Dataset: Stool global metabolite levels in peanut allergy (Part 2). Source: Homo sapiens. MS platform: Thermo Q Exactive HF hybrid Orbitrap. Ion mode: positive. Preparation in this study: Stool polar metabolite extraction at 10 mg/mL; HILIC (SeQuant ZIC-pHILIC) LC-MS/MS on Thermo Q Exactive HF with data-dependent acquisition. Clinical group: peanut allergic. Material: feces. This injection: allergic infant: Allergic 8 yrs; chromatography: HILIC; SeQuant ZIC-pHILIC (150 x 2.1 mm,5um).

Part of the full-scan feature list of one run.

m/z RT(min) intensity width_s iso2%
146.6895 19.28 1.2e5 15 -
293.2189 19.30 5.6e5 15 -
214.0914 19.30 2.3e5 17 -
315.2015 19.30 1.3e5 19 -
337.1803 19.30 1.3e5 23 -
267.1114 19.30 1.1e5 24 -
358.2011 19.32 6.1e5 22 -
147.1448 19.32 5.5e5 8 -
293.2172 19.32 5.5e5 15 -
147.0801 19.32 5.1e5 5 -
174.1241 19.32 1.7e5 21 -
129.1026 19.34 5.3e5 21 -
359.1654 19.34 1.3e5 21 -
337.1834 19.34 1.3e5 24 -
147.0816 19.36 4.4e5 9 -
319.1624 19.36 2.1e5 40 -
319.1595 19.38 2.5e5 43 -
219.1714 19.38 1.6e5 10 -
147.0806 19.43 4.8e5 12 -
115.0870 19.43 3.3e5 26 -
147.0793 19.47 1.2e5 5 -
234.0775 19.55 3.1e5 39 4
147.0814 19.55 2.1e5 5 -
99.0922 19.59 7.3e5 31 -
128.0709 19.59 7.0e5 34 -
234.0775 19.69 2.9e5 14 -
116.0711 19.72 2.8e5 238 -
100.0763 19.80 3.6e5 51 -
111.0922 19.82 1.2e5 21 -
202.9217 19.84 2.5e5 14 -
203.9559 20.17 1.5e5 23 -
146.9807 20.21 3.3e5 55 -
111.0809 20.21 2.1e5 24 -
184.1243 20.35 3.7e5 23 -
176.1164 20.35 2.3e5 27 -
180.1597 20.44 1.4e5 55 -
234.0774 20.44 1.2e5 24 -
234.0777 20.50 1.5e5 21 3
180.0447 20.52 6.4e5 363 -
128.0710 20.52 1.7e5 28 -
214.1300 20.68 3.3e5 25 -
136.9502 20.74 1.3e5 22 -
146.9807 20.78 2.8e5 26 -
234.0776 20.91 1.2e5 13 -
189.1349 21.00 5.5e5 18 -
136.9502 21.30 1.5e5 46 -
203.9560 21.59 2.5e5 288 -
132.1134 21.76 3.3e5 28 -
133.0976 21.76 1.4e5 70 -
146.9806 21.94 3.7e5 332 -
234.0777 21.94 3.1e5 32 -
136.9502 21.94 1.4e5 16 -
234.0776 22.18 2.9e5 21 -
162.9294 22.38 3.5e5 327 -
199.1193 22.48 1.2e5 51 -
141.1025 22.75 3.7e5 63 4
145.1087 22.85 2.1e5 27 -
118.0867 22.92 6.8e5 288 -
157.0975 22.92 5.1e5 47 -
136.9502 23.16 1.6e5 142 -
202.9218 23.18 6.9e5 322 -
74.0608 23.18 1.6e5 555 -
130.0978 23.60 5.9e5 46 -
199.1193 23.66 2.9e5 46 -
147.1131 23.92 1.3e5 51 -
152.1284 24.14 4.7e5 419 -
189.1793 24.14 2.8e5 161 -
96.9579 24.48 2.2e5 409 -
136.9502 24.48 1.4e5 12 -
119.0400 24.53 1.1e5 49 -
119.0400 24.75 1.2e5 17 -
136.9502 24.77 1.3e5 47 -
203.9561 25.05 1.7e5 56 -
234.9184 25.20 1.1e5 18 -
213.0989 25.70 1.9e5 19 -
106.9721 26.34 5.6e5 27 -
234.0776 26.34 4.4e5 107 -
234.9183 26.34 3.2e5 41 -
163.0617 26.37 5.4e5 49 -
105.0429 26.37 3.0e5 39 -
116.0823 26.39 3.1e5 36 -
234.9184 26.71 1.3e5 10 -
146.9807 26.73 2.1e5 48 -
103.1235 26.84 5.4e5 251 -
86.0971 26.84 5.3e5 378 -
202.9219 26.97 5.0e5 30 -
182.0240 26.99 2.5e5 244 -
116.0711 27.01 1.3e5 39 -
203.9561 27.01 1.2e5 34 -
143.0400 27.10 1.8e5 65 -
119.0401 27.12 1.7e5 39 -
184.9203 27.21 2.0e5 12 -
200.8940 27.27 1.6e5 13 -
200.8945 27.30 1.4e5 12 -
122.9460 27.39 1.9e5 17 -
176.9187 27.48 1.3e5 8 -
112.9317 27.48 1.1e5 19 -
94.9468 27.55 2.6e5 13 -
94.9138 27.55 2.4e5 13 -
260.8565 27.55 1.8e5 34 -
